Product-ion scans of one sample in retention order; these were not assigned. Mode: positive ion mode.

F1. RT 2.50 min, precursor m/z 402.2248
BEGIN PEAKS
87.044: 104
103.040: 137
133.087: 125
134.084: 48
147.046: 56
147.064: 90
177.111: 117
191.089: 68
235.109: 53
339.206: 51
357.208: 47
385.167: 57
385.208: 1000
386.207: 175
END PEAKS

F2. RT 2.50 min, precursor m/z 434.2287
BEGIN PEAKS
105.068: 106
210.043: 109
213.017: 108
228.122: 1000
229.124: 109
229.150: 88
261.116: 95
325.172: 98
354.163: 80
393.966: 71
415.236: 89
431.179: 63
END PEAKS

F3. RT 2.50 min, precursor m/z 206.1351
BEGIN PEAKS
76.103: 454
102.052: 419
163.939: 459
170.120: 449
188.127: 1000
189.123: 410
END PEAKS

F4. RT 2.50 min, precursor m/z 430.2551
BEGIN PEAKS
103.041: 222
133.087: 108
156.080: 96
177.110: 178
178.124: 94
183.003: 81
193.124: 93
228.123: 151
385.206: 1000
389.158: 81
389.189: 83
401.010: 118
412.249: 87
427.508: 95
END PEAKS

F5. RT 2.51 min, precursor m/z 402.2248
BEGIN PEAKS
89.058: 47
103.039: 142
121.085: 37
133.087: 65
147.061: 61
177.115: 116
207.126: 37
221.139: 35
279.144: 76
297.158: 37
367.201: 66
385.209: 1000
386.215: 159
387.210: 47
END PEAKS

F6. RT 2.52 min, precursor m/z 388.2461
BEGIN PEAKS
97.069: 154
99.039: 124
103.038: 169
133.086: 166
149.021: 106
177.111: 136
178.115: 148
221.143: 257
285.114: 96
324.127: 158
371.227: 1000
372.223: 377
373.244: 101
388.249: 787
END PEAKS

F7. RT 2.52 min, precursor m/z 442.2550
BEGIN PEAKS
160.107: 126
176.122: 87
204.123: 360
205.129: 190
220.156: 125
248.147: 1000
292.176: 392
336.203: 286
380.232: 104
398.230: 142
399.246: 97
414.271: 291
424.255: 186
426.231: 91
END PEAKS

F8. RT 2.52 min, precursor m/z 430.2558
BEGIN PEAKS
129.054: 123
164.076: 163
178.118: 136
209.091: 149
218.138: 127
228.122: 259
231.095: 160
239.085: 122
245.074: 136
297.176: 109
315.148: 171
385.213: 1000
386.213: 448
412.215: 136
END PEAKS

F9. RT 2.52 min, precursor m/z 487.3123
BEGIN PEAKS
116.070: 86
160.093: 73
175.126: 64
176.130: 84
204.124: 264
223.105: 51
248.152: 192
292.174: 305
336.202: 88
414.268: 74
424.255: 96
442.264: 1000
443.270: 262
444.273: 58
END PEAKS

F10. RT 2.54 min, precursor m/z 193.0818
BEGIN PEAKS
133.062: 233
135.042: 153
151.039: 1000
END PEAKS

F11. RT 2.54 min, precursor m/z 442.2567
BEGIN PEAKS
142.058: 205
163.069: 182
199.109: 262
204.121: 301
228.131: 166
251.090: 185
276.141: 264
292.172: 371
295.117: 180
353.153: 250
414.271: 191
420.959: 212
426.266: 164
442.263: 1000
END PEAKS

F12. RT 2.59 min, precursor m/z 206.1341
BEGIN PEAKS
76.078: 429
151.034: 388
170.013: 456
170.113: 550
181.907: 372
186.957: 335
188.125: 1000
END PEAKS

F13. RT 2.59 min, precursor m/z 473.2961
BEGIN PEAKS
174.116: 300
191.082: 127
218.136: 312
262.166: 278
267.153: 90
306.200: 269
307.195: 127
350.219: 501
352.220: 110
414.275: 146
438.276: 107
439.287: 122
456.288: 1000
457.284: 306
END PEAKS

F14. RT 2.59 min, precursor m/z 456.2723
BEGIN PEAKS
174.111: 461
218.137: 1000
228.123: 187
262.163: 986
264.175: 130
288.072: 137
306.191: 741
350.234: 210
414.268: 186
415.255: 199
438.278: 296
442.262: 240
453.224: 195
454.211: 495
END PEAKS

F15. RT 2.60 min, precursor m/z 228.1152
BEGIN PEAKS
82.945: 469
105.067: 516
113.966: 688
205.087: 1000
218.138: 844
END PEAKS

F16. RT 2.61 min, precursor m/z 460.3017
BEGIN PEAKS
89.059: 38
132.097: 37
133.086: 157
177.112: 114
221.134: 79
292.174: 45
327.206: 37
371.231: 45
415.253: 1000
416.256: 81
417.262: 59
442.265: 183
443.270: 71
444.275: 40
END PEAKS

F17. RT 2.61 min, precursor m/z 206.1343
BEGIN PEAKS
102.115: 70
103.075: 76
188.128: 159
188.216: 21
188.232: 26
206.137: 1000
END PEAKS

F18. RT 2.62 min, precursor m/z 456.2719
BEGIN PEAKS
133.092: 298
262.161: 780
263.171: 410
291.976: 183
292.176: 205
306.193: 549
306.225: 181
412.262: 195
414.272: 315
440.272: 161
442.266: 1000
453.211: 283
453.526: 212
454.263: 205
END PEAKS

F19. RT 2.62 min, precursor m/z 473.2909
BEGIN PEAKS
103.040: 251
133.089: 310
164.914: 239
167.082: 251
169.062: 290
239.084: 322
252.109: 322
279.146: 245
281.096: 245
306.209: 266
414.277: 304
418.245: 272
429.230: 1000
465.739: 299
END PEAKS

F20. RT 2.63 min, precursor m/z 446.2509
BEGIN PEAKS
87.048: 46
89.056: 32
103.037: 95
104.040: 31
133.085: 55
177.112: 101
191.092: 42
221.138: 55
265.162: 51
411.221: 100
429.231: 1000
430.239: 201
431.249: 58
END PEAKS

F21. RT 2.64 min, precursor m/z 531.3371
BEGIN PEAKS
177.128: 53
204.125: 127
248.148: 342
264.178: 66
279.164: 62
292.175: 153
293.181: 111
322.182: 53
336.206: 98
458.292: 76
468.280: 111
486.288: 1000
487.294: 302
516.294: 206
END PEAKS

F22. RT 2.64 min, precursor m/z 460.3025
BEGIN PEAKS
120.074: 219
147.065: 231
191.105: 210
225.115: 222
360.165: 178
365.077: 206
367.208: 162
392.200: 162
397.205: 416
416.258: 413
425.239: 176
442.274: 289
442.348: 178
460.308: 1000
END PEAKS

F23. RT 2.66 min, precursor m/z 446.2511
BEGIN PEAKS
103.042: 236
104.042: 191
133.085: 164
188.154: 119
228.118: 177
244.087: 121
286.170: 121
299.035: 168
317.134: 164
343.238: 115
401.178: 126
429.229: 1000
430.241: 122
444.265: 189
END PEAKS

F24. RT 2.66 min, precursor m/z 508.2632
BEGIN PEAKS
133.080: 572
140.067: 614
148.090: 941
168.103: 614
226.109: 1000
243.972: 840
302.145: 572
309.197: 555
344.082: 580
380.148: 605
384.821: 866
393.237: 689
432.698: 555
472.184: 605
END PEAKS

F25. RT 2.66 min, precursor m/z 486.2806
BEGIN PEAKS
145.025: 939
233.142: 652
248.144: 948
284.186: 609
289.022: 609
292.178: 817
301.075: 635
336.194: 1000
421.821: 600
424.241: 644
429.171: 669
446.187: 661
449.227: 583
486.286: 948
END PEAKS

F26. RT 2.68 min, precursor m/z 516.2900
BEGIN PEAKS
112.038: 196
174.116: 554
218.137: 491
288.904: 187
311.149: 196
394.233: 302
416.005: 193
438.255: 259
442.484: 208
482.309: 383
499.273: 943
500.296: 1000
501.310: 332
514.293: 191
END PEAKS

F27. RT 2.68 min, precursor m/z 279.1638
BEGIN PEAKS
120.079: 1000
199.120: 86
END PEAKS

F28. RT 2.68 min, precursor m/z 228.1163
BEGIN PEAKS
97.990: 664
100.116: 1000
151.044: 510
178.014: 811
181.948: 839
END PEAKS

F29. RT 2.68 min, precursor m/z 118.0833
BEGIN PEAKS
118.088: 1000
118.111: 240
118.320: 35
END PEAKS

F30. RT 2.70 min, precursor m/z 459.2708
BEGIN PEAKS
89.060: 423
133.087: 1000
133.131: 61
177.113: 743
178.115: 125
219.125: 108
221.142: 300
265.164: 111
294.185: 66
309.193: 112
353.220: 110
371.224: 70
415.253: 66
443.260: 74
END PEAKS

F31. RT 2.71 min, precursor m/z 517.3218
BEGIN PEAKS
88.027: 87
218.141: 244
219.145: 126
262.166: 424
263.166: 153
306.190: 383
307.199: 94
350.212: 227
351.220: 127
394.245: 251
409.727: 92
413.291: 98
500.307: 1000
501.308: 122
END PEAKS

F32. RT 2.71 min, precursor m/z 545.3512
BEGIN PEAKS
160.102: 70
204.124: 364
218.137: 63
248.150: 286
262.166: 65
292.177: 175
336.201: 172
350.220: 60
380.233: 145
497.229: 52
500.302: 131
502.322: 142
530.319: 1000
531.319: 196
END PEAKS

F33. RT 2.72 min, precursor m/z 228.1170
BEGIN PEAKS
81.071: 981
97.987: 423
155.159: 1000
182.124: 500
206.010: 981
END PEAKS

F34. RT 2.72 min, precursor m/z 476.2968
BEGIN PEAKS
89.061: 71
133.086: 157
177.112: 121
221.140: 41
265.169: 40
415.249: 47
459.281: 1000
460.282: 231
461.286: 54
END PEAKS

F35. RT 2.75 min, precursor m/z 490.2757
BEGIN PEAKS
89.063: 64
103.038: 86
133.089: 75
147.064: 107
164.037: 60
177.111: 115
235.110: 66
262.117: 59
367.202: 99
429.238: 59
439.191: 59
455.244: 69
473.259: 1000
474.257: 363
END PEAKS

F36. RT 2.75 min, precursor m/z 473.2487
BEGIN PEAKS
102.903: 389
103.038: 453
133.084: 1000
147.062: 340
155.085: 527
157.088: 369
177.125: 414
189.083: 443
191.097: 537
226.110: 433
279.149: 369
281.148: 345
341.171: 364
459.281: 630
END PEAKS

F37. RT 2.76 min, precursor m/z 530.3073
BEGIN PEAKS
177.054: 565
183.105: 430
214.073: 387
219.122: 360
264.189: 543
329.158: 328
336.195: 1000
346.146: 505
442.080: 328
462.194: 478
473.210: 430
500.303: 349
515.250: 360
525.268: 414
END PEAKS

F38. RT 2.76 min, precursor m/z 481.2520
BEGIN PEAKS
227.080: 327
228.124: 426
325.110: 421
382.975: 406
383.942: 302
424.949: 277
430.180: 347
439.980: 243
441.205: 480
446.081: 228
458.306: 322
464.271: 426
478.153: 312
479.208: 1000
END PEAKS

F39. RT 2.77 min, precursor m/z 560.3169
BEGIN PEAKS
89.055: 127
174.113: 546
193.127: 177
218.138: 573
262.167: 250
394.245: 356
396.222: 133
438.268: 151
482.296: 133
543.293: 246
544.333: 1000
545.337: 329
552.562: 130
560.319: 371
END PEAKS

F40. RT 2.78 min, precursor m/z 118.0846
BEGIN PEAKS
118.087: 1000
118.119: 135
END PEAKS

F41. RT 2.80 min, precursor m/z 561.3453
BEGIN PEAKS
89.063: 91
219.138: 76
262.163: 278
306.188: 365
307.188: 91
350.219: 388
351.225: 70
365.160: 86
394.242: 181
396.280: 66
502.319: 109
544.334: 1000
545.340: 163
546.328: 76
END PEAKS

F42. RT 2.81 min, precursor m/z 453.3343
BEGIN PEAKS
95.059: 213
114.091: 222
209.163: 756
229.130: 219
240.111: 250
322.247: 1000
330.161: 222
339.301: 210
340.237: 210
340.262: 392
350.178: 296
435.340: 275
437.246: 296
451.250: 269
END PEAKS

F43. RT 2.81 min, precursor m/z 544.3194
BEGIN PEAKS
86.095: 496
262.168: 392
302.030: 296
306.193: 935
312.960: 363
350.219: 589
376.138: 284
394.238: 470
498.485: 290
500.964: 417
503.309: 397
541.257: 501
542.259: 290
544.327: 1000
END PEAKS

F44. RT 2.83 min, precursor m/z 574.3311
BEGIN PEAKS
204.115: 350
213.123: 322
220.153: 771
248.150: 656
292.174: 508
308.214: 291
336.199: 1000
380.232: 969
381.229: 356
460.027: 319
516.291: 282
530.308: 406
546.348: 338
559.293: 282
END PEAKS

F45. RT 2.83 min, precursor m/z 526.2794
BEGIN PEAKS
195.118: 925
212.172: 914
226.098: 1000
231.056: 882
270.169: 581
291.958: 720
328.131: 979
368.192: 549
418.937: 742
423.257: 677
440.214: 581
466.136: 645
481.146: 764
511.985: 903
END PEAKS

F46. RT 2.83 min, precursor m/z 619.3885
BEGIN PEAKS
227.930: 490
237.119: 242
292.177: 418
292.928: 255
336.205: 281
380.231: 866
424.257: 353
465.332: 245
546.331: 324
554.263: 281
561.255: 297
574.345: 1000
575.348: 655
604.358: 240
END PEAKS

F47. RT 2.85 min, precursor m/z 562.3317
BEGIN PEAKS
106.073: 608
193.121: 906
221.135: 1000
236.105: 747
249.172: 719
277.169: 701
281.154: 832
377.241: 691
394.245: 888
525.127: 785
542.245: 832
543.290: 954
544.334: 926
546.362: 991
END PEAKS

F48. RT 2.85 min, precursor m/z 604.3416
BEGIN PEAKS
133.081: 211
218.139: 200
262.166: 297
264.186: 203
305.160: 227
389.720: 236
415.251: 207
482.301: 341
570.333: 229
587.326: 1000
587.365: 253
587.516: 205
588.345: 626
589.345: 238
END PEAKS

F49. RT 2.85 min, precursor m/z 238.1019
BEGIN PEAKS
109.098: 73
120.082: 763
121.084: 183
146.063: 86
166.085: 121
170.144: 99
192.103: 1000
192.843: 30
193.119: 45
220.098: 145
221.152: 76
END PEAKS

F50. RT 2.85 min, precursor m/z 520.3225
BEGIN PEAKS
133.091: 436
174.055: 220
206.097: 299
235.106: 403
237.047: 348
282.069: 282
292.157: 473
294.146: 311
301.211: 203
352.885: 290
377.226: 207
503.306: 1000
509.875: 282
517.592: 373
END PEAKS

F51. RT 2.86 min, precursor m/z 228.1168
BEGIN PEAKS
186.952: 94
228.119: 1000
END PEAKS

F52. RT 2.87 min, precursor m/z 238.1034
BEGIN PEAKS
97.063: 189
120.081: 871
121.083: 125
121.104: 185
141.013: 164
166.087: 164
192.103: 1000
192.159: 42
193.108: 152
198.957: 119
220.101: 154
220.138: 114
238.107: 981
END PEAKS

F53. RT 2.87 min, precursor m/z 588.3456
BEGIN PEAKS
167.077: 139
262.166: 812
263.172: 130
264.113: 175
306.189: 945
348.222: 149
350.216: 1000
351.222: 171
394.233: 184
395.246: 257
438.266: 389
542.276: 130
570.147: 141
585.277: 135
END PEAKS

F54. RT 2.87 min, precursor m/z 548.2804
BEGIN PEAKS
89.060: 765
130.089: 159
133.087: 1000
177.109: 314
178.115: 239
221.139: 516
235.116: 201
239.167: 194
265.163: 144
283.200: 157
470.836: 181
509.173: 180
531.284: 464
548.286: 593
END PEAKS

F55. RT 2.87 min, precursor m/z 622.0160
BEGIN PEAKS
177.112: 487
183.118: 430
183.151: 466
185.052: 461
248.152: 466
274.935: 456
301.156: 487
329.957: 642
393.970: 709
539.999: 1000
618.374: 689
619.385: 508
619.424: 736
620.368: 943
END PEAKS

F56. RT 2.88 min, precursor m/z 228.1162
BEGIN PEAKS
119.975: 1000
183.148: 960
186.956: 465
201.024: 564
END PEAKS

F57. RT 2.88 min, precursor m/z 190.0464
BEGIN PEAKS
139.982: 197
144.042: 224
149.042: 46
149.965: 65
172.040: 447
173.041: 89
190.050: 1000
END PEAKS

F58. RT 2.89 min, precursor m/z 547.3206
BEGIN PEAKS
89.061: 633
133.086: 1000
134.089: 112
175.099: 146
177.113: 555
178.118: 163
221.140: 315
265.163: 172
327.208: 125
353.219: 240
371.220: 113
382.242: 92
459.278: 126
529.325: 94
END PEAKS

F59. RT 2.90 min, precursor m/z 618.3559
BEGIN PEAKS
136.080: 559
204.122: 735
248.148: 735
292.174: 990
336.223: 782
352.215: 531
380.234: 829
381.198: 469
381.232: 1000
424.260: 516
457.652: 569
558.008: 597
590.386: 715
608.372: 469
END PEAKS

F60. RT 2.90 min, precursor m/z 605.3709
BEGIN PEAKS
126.053: 830
199.986: 533
237.138: 785
262.154: 689
264.168: 711
306.193: 637
307.188: 556
411.214: 541
440.097: 667
440.257: 570
487.275: 615
562.333: 667
588.349: 652
602.319: 1000
END PEAKS

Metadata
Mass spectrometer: maXis
Preparation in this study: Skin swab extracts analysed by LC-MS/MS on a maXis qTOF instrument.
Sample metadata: run type: pooled QC
Project: skin swabs
Repository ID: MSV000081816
